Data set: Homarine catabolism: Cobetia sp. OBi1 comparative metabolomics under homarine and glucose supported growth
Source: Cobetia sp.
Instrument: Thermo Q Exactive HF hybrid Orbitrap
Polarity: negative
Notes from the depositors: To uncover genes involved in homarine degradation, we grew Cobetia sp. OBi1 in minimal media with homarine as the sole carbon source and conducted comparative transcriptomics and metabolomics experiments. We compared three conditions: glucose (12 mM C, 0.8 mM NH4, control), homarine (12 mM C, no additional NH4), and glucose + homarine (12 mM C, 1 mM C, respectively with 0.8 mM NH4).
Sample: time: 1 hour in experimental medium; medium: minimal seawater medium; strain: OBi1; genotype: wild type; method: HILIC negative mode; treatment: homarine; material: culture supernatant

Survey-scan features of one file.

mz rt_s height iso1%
66.009 663 1.4e5 -
149.046 663 1.0e5 -
120.056 664 4.0e5 -
136.051 664 3.2e5 -
92.024 664 3.2e5 -
121.051 664 3.0e5 -
131.036 664 3.0e5 -
163.062 664 3.0e5 -
148.051 664 2.9e5 -
171.067 664 2.9e5 -
105.045 664 2.8e5 -
118.040 664 2.8e5 -
134.035 664 2.8e5 -
159.067 664 2.7e5 -
123.055 664 2.6e5 -
61.001 664 2.6e5 -
133.051 664 2.3e5 -
186.078 664 2.3e5 -
122.035 664 2.3e5 -
110.035 664 1.6e5 -
162.067 664 1.5e5 -
189.078 664 1.4e5 -
177.078 664 1.3e5 -
67.029 664 9.9e4 -
121.040 664 9.4e4 -
96.056 664 8.2e4 -
210.932 665 7.8e4 -
161.045 666 2.4e5 -
122.967 666 7.3e4 -
143.071 666 6.1e4 -
147.029 667 9.0e4 -
111.019 667 5.8e4 -
103.998 667 5.4e4 -
227.129 668 1.2e5 -
277.072 668 7.8e4 -
336.328 668 6.8e4 -
236.953 669 6.3e4 -
157.086 669 6.2e4 -
337.907 669 5.7e4 -
215.067 670 1.9e5 -
123.901 670 6.9e4 -
72.992 670 6.7e4 -
115.003 670 5.4e4 -
184.020 671 7.9e4 -
162.960 671 4.8e4 -
230.021 672 2.6e5 -
480.961 672 1.0e5 -
134.972 672 5.1e4 -
293.892 672 6.2e4 -
96.969 673 8.7e4 -
231.013 674 1.5e5 -
114.004 675 2.5e5 -
402.983 675 1.0e5 -
61.026 675 8.3e4 -
215.082 675 5.8e4 -
61.026 676 9.2e4 -
158.016 676 6.5e4 -
104.034 677 2.6e5 -
105.045 677 2.4e5 -
120.056 677 2.4e5 -
130.040 677 2.0e5 -
181.014 678 3.5e5 -
131.036 678 2.5e5 -
175.062 678 1.3e5 -
190.073 678 1.1e5 -
283.630 678 8.4e4 -
144.056 678 7.6e4 -
165.040 678 6.5e4 -
370.870 678 6.5e4 -
216.089 678 5.9e4 -
92.024 679 3.4e5 -
148.051 679 2.5e5 -
118.040 679 2.2e5 -
66.009 679 2.0e5 -
163.062 679 2.0e5 -
157.051 679 1.9e5 -
107.024 679 1.5e5 -
108.019 679 1.3e5 -
121.040 679 1.2e5 -
172.062 679 9.5e4 -
207.992 679 6.4e4 -
112.039 679 5.8e4 -
124.002 679 5.7e4 -
161.083 679 5.6e4 -
95.024 680 2.0e5 -
193.014 680 9.0e4 -
125.035 680 7.8e4 -
156.943 681 2.1e5 -
87.019 681 8.2e4 -
246.930 681 6.2e4 -
155.946 682 2.5e5 -
65.997 682 2.1e5 -
138.066 682 1.6e5 -
146.072 682 1.1e5 -
67.029 682 1.0e5 -
134.072 682 9.4e4 -
115.003 682 8.9e4 -
473.284 682 8.7e4 -
239.140 682 8.1e4 -
128.035 683 1.4e5 -
166.014 683 9.6e4 -
220.976 683 9.5e4 -
82.029 685 3.1e5 -
252.931 685 7.0e4 -
198.992 685 6.4e4 -
102.055 685 1.9e5 -
122.967 685 5.5e4 -
114.019 687 1.2e5 -
212.018 687 1.2e5 -
406.903 687 9.3e4 -
61.027 687 7.8e4 -
113.023 687 6.9e4 -
215.083 687 5.3e4 -
269.013 688 1.0e5 -
124.001 688 7.4e4 -
391.909 688 6.7e4 -
159.029 689 1.0e5 -
311.902 690 1.3e5 -
191.056 690 1.1e5 -
337.907 690 9.5e4 -
171.067 691 3.4e5 -
130.040 691 3.0e5 -
312.900 691 1.3e5 -
72.992 691 8.7e4 -
173.083 691 6.9e4 -
242.997 692 4.0e5 -
122.024 692 3.9e5 -
208.949 693 2.2e5 -
341.110 693 1.8e5 -
152.035 693 8.2e4 -
227.002 693 6.0e4 -
234.922 694 1.4e5 -
99.008 694 7.5e4 -
210.932 694 7.4e4 -
109.941 694 6.9e4 -
134.960 696 1.4e5 -
249.970 696 7.4e4 -
158.016 697 6.2e4 -
212.132 698 1.1e5 -
133.040 698 5.3e4 -
89.023 699 9.1e4 -
294.889 699 6.9e4 -
119.024 699 6.7e4 -
173.083 700 8.8e4 -
227.202 700 8.3e4 -
283.630 700 7.8e4 -
116.025 700 7.2e4 -
159.067 700 2.1e5 -
174.962 700 1.4e5 -
144.056 700 1.1e5 -
61.027 700 7.0e4 -
314.931 700 6.8e4 -
121.051 701 3.4e5 -
136.051 701 3.4e5 -
66.009 701 2.8e5 -
122.035 701 2.7e5 -
131.036 701 2.6e5 -
157.051 701 2.3e5 -
177.078 701 2.0e5 -
108.019 701 2.0e5 -
175.062 701 1.9e5 -
90.009 701 1.8e5 -
198.078 701 1.3e5 -
137.035 701 1.3e5 -
111.019 701 1.1e5 -
96.056 701 8.0e4 -
164.082 701 6.3e4 -
336.328 701 5.6e4 -
110.043 701 4.8e4 -
132.029 702 2.3e5 -
313.932 703 3.1e5 -
227.127 703 9.9e4 -
228.982 703 9.2e4 -
216.993 704 6.9e4 -
96.008 704 6.8e4 -
63.961 704 6.1e4 -
112.985 704 4.6e4 -
315.042 705 1.6e5 -
166.014 706 1.8e5 -
250.902 707 1.7e5 -
146.024 707 1.1e5 -
212.938 707 1.1e5 -
293.892 707 7.6e4 -
205.504 708 1.2e5 -
177.040 708 6.5e4 -
200.986 709 2.9e5 -
115.003 709 7.3e4 -
61.026 709 6.4e4 -
276.932 709 6.2e4 -
187.062 711 9.1e4 -
96.969 711 6.9e4 -
277.072 711 5.7e4 -
99.008 711 5.5e4 -
136.936 711 5.2e4 -
122.967 711 5.1e4 -
252.900 712 2.1e5 -
199.018 712 1.8e5 -
101.023 712 1.6e5 -
123.954 713 4.6e4 -
227.124 714 9.2e4 -
